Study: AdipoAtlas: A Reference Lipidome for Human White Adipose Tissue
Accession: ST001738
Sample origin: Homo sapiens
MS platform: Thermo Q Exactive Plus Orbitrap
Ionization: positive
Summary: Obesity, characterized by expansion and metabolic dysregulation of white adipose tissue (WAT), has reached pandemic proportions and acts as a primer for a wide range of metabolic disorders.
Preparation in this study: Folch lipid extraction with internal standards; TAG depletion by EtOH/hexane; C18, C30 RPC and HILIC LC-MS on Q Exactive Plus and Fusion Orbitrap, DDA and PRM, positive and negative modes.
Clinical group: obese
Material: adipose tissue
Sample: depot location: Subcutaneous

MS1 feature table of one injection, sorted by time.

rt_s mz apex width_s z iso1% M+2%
236 345.204 7.2e5 11 1 21 -
238 305.211 2.9e6 10 1 20 -
238 103.956 1.3e6 48 - - -
239 268.263 2.9e6 13 1 17 2
239 269.247 9.4e5 12 - - -
239 748.468 5.4e5 17 - - -
241 141.000 3.1e6 53 - - -
242 146.980 3.7e6 11 - - -
242 530.016 2.1e6 23 3 53 -
242 603.393 1.1e6 18 - - -
242 660.416 8.6e5 20 - - -
242 499.310 5.9e5 9 1 23 -
243 544.692 2.5e6 22 - - -
243 763.994 1.8e6 21 - - -
243 786.007 1.2e6 19 - - -
243 617.734 7.3e5 15 3 117 -
243 808.020 7.0e5 17 - - -
243 632.744 5.5e5 8 - - -
243 529.682 2.5e6 24 - - -
243 559.701 1.2e6 18 - - -
243 603.059 1.1e6 21 - - -
243 515.675 9.1e5 23 - - -
243 603.727 6.1e5 15 - - -
243 726.455 5.8e5 21 2 82 -
244 214.095 7.8e5 9 - - -
244 251.201 7.3e5 9 1 16 -
245 223.096 1.4e6 7 - - -
245 675.440 4.4e6 22 - - -
245 741.981 2.7e6 19 2 46 -
245 559.032 2.5e6 23 3 85 -
245 785.505 1.6e6 15 1 36 -
245 698.456 1.4e6 22 - - -
245 114.092 1.0e6 12 - - -
245 638.403 9.3e5 14 - - -
245 807.518 8.9e5 17 - - -
245 560.036 5.4e5 19 - - -
246 719.466 4.2e6 20 - - -
246 763.492 2.7e6 18 - - -
246 573.708 1.9e6 22 3 104 -
246 588.382 1.3e6 19 3 111 -
246 279.232 6.8e5 16 - - -
246 530.685 5.8e5 13 - - -
246 698.957 5.7e5 16 - - -
247 279.150 8.2e5 13 - - -
247 545.026 1.3e6 18 - - -
247 300.992 7.3e5 10 - - -
248 697.453 4.5e6 22 - - -
248 741.479 3.4e6 20 - - -
248 675.941 3.2e6 22 - - -
248 719.967 3.1e6 20 1 19 -
248 764.495 1.2e6 16 1 13 -
248 682.931 6.9e5 15 - - -
248 631.414 3.7e6 22 2 68 -
248 653.928 2.8e6 22 2 46 -
248 544.357 2.7e6 22 - - -
248 515.006 2.3e6 23 3 73 -
248 574.377 1.0e6 22 - - -
248 149.020 9.0e5 9 - - -
248 572.364 8.2e5 20 2 67 -
248 550.351 7.6e5 15 - - -
248 704.442 7.6e5 21 2 84 -
248 638.905 5.3e5 21 - - -
249 259.190 1.2e6 10 - - -
249 279.166 1.2e6 12 - - -
249 149.020 1.0e6 8 - - -
249 660.918 6.9e5 16 2 46 -
249 697.954 3.2e6 22 - - -
250 653.427 4.2e6 21 - - -
250 720.469 1.5e6 20 - - -
250 303.148 5.2e5 7 - - -
250 191.070 2.5e6 11 1 14 -
250 190.050 1.7e6 12 - - -
250 318.118 1.3e6 12 - - -
250 417.336 6.4e5 13 - - -
250 342.167 6.2e5 11 - - -
251 214.084 8.7e5 10 - - -
251 499.837 5.1e5 4 - - -
251 121.029 2.0e6 8 1 10 -
251 500.331 1.4e6 25 3 87 -
251 616.390 9.4e5 21 - - -
251 330.264 7.9e5 11 1 30 -
251 265.143 7.6e5 11 - - -
251 326.232 6.9e5 7 - - -
252 609.400 3.5e6 19 1 27 -
252 141.000 3.0e6 3 - - -
252 565.876 1.1e6 20 2 44 -
252 319.113 6.3e5 12 - - -
252 579.293 2.5e6 9 1 38 9
252 273.185 2.5e6 11 1 21 -
252 587.889 1.6e6 21 - - -
252 543.863 9.5e5 19 - - -
252 214.095 8.6e5 18 - - -
252 682.429 7.9e5 21 - - -
252 528.338 5.8e5 23 2 65 -
253 545.360 7.2e5 10 - - -
253 209.081 3.5e6 11 - - -
253 609.902 2.2e6 20 - - -
253 121.029 1.9e6 3 - - -
253 167.034 1.5e6 12 - - -
253 382.371 7.0e5 10 - - -
253 485.655 6.1e5 16 - - -
254 676.443 1.4e6 22 - - -
254 506.325 5.0e5 19 - - -
254 594.377 8.8e5 20 2 64 -
255 381.367 2.6e6 12 - - -
255 587.387 2.3e6 21 1 28 -
255 565.374 1.8e6 23 - - -
255 543.361 1.5e6 23 - - -
255 214.084 8.1e5 8 - - -
255 616.892 6.6e5 18 - - -
255 485.990 5.3e5 15 - - -
255 279.153 5.8e5 4 - - -
256 118.065 2.2e6 125 - - -
256 125.986 1.3e6 3 - - -
258 499.335 8.7e5 18 - - -
258 521.348 1.0e6 19 2 64 -
259 361.222 5.5e5 11 1 22 -
261 323.222 6.0e5 11 1 22 -
261 477.322 4.9e5 20 - - -
262 399.251 2.9e6 11 1 21 -
262 286.238 6.4e5 11 - - -
263 141.000 2.9e6 16 - - -
264 214.085 6.1e5 2 - - -
265 219.174 9.4e5 11 1 14 -
265 488.358 5.4e5 10 1 36 -
266 316.248 7.9e5 11 1 20 -
267 338.230 9.1e5 10 1 20 -
267 444.332 5.0e5 10 1 33 -
267 308.280 7.9e5 13 - - -
268 264.253 1.2e6 11 1 19 -
268 247.227 3.7e6 11 1 16 -
268 291.253 6.4e5 13 - - -
270 146.980 3.9e6 36 - - -
270 214.084 8.5e5 16 - - -
276 283.149 1.3e6 11 1 14 -
276 130.086 6.9e5 9 - - -
277 454.374 6.4e5 19 - - -
277 498.400 5.0e5 17 1 32 -
277 330.264 1.9e6 10 1 20 -
278 352.246 8.2e5 10 1 24 -
278 125.986 1.4e6 113 - - -
279 310.238 4.0e6 7 1 20 -
279 214.084 8.9e5 10 - - -
279 494.324 7.0e5 17 - - -
279 237.149 5.6e5 8 1 13 -
279 410.348 7.6e5 19 - - -
279 107.050 7.5e5 7 - - -
282 366.321 6.4e5 18 - - -
282 578.382 8.2e5 9 2 60 -
283 556.369 1.3e6 13 2 62 -
284 534.356 2.3e6 12 2 57 -
284 512.343 3.3e6 12 1 20 -
286 468.317 5.4e6 12 1 13 -
286 490.330 4.5e6 12 2 52 -
286 512.845 1.8e6 13 - - -
286 329.211 1.6e6 9 1 24 -
286 918.599 6.2e5 13 1 50 17
287 226.951 1.0e6 116 - - -
287 536.372 5.3e5 11 - - -
288 468.819 2.6e6 13 - - -
288 102.092 2.6e6 260 - - -
288 269.190 6.4e5 10 1 21 -
288 390.264 5.1e5 10 - - -
289 214.084 8.5e5 11 - - -
290 446.304 4.6e6 12 2 48 -
290 830.547 1.8e6 11 1 48 13
290 874.573 1.0e6 10 1 48 -
290 341.211 6.3e5 10 - - -
290 424.097 5.9e5 10 - - -
290 463.343 5.6e5 13 - - -
290 424.290 3.0e6 12 2 44 -
290 787.524 9.3e5 12 - - -
291 172.115 1.6e6 7 1 12 -
291 514.359 9.1e5 11 2 65 -
291 118.065 2.1e6 36 - - -
291 383.070 1.3e6 11 - - -
291 402.277 1.2e6 11 2 46 -
291 214.084 9.3e5 5 - - -
291 385.069 6.1e5 9 - - -
292 742.494 2.3e6 12 - - -
292 786.520 2.2e6 12 - - -
292 301.216 1.6e6 10 1 22 -
292 141.000 2.9e6 23 - - -
292 441.330 6.4e5 13 2 46 -
292 419.316 6.4e5 13 2 42 -
293 470.332 2.3e6 9 2 57 -
293 492.345 1.6e6 10 2 48 -
293 743.498 8.7e5 12 1 27 -
294 654.442 1.6e6 10 1 39 10
295 146.980 3.8e6 5 - - -
295 698.468 2.3e6 12 1 32 11
295 610.416 1.1e6 11 1 33 8
295 448.319 3.0e6 11 2 49 -
296 566.390 7.0e5 11 1 37 -
296 426.306 3.6e6 10 2 39 -
296 300.299 5.3e5 7 - - -
297 141.000 2.9e6 5 - - -
297 384.242 4.9e5 13 1 26 -
297 214.084 9.0e5 8 - - -
297 452.229 5.1e5 11 - - -
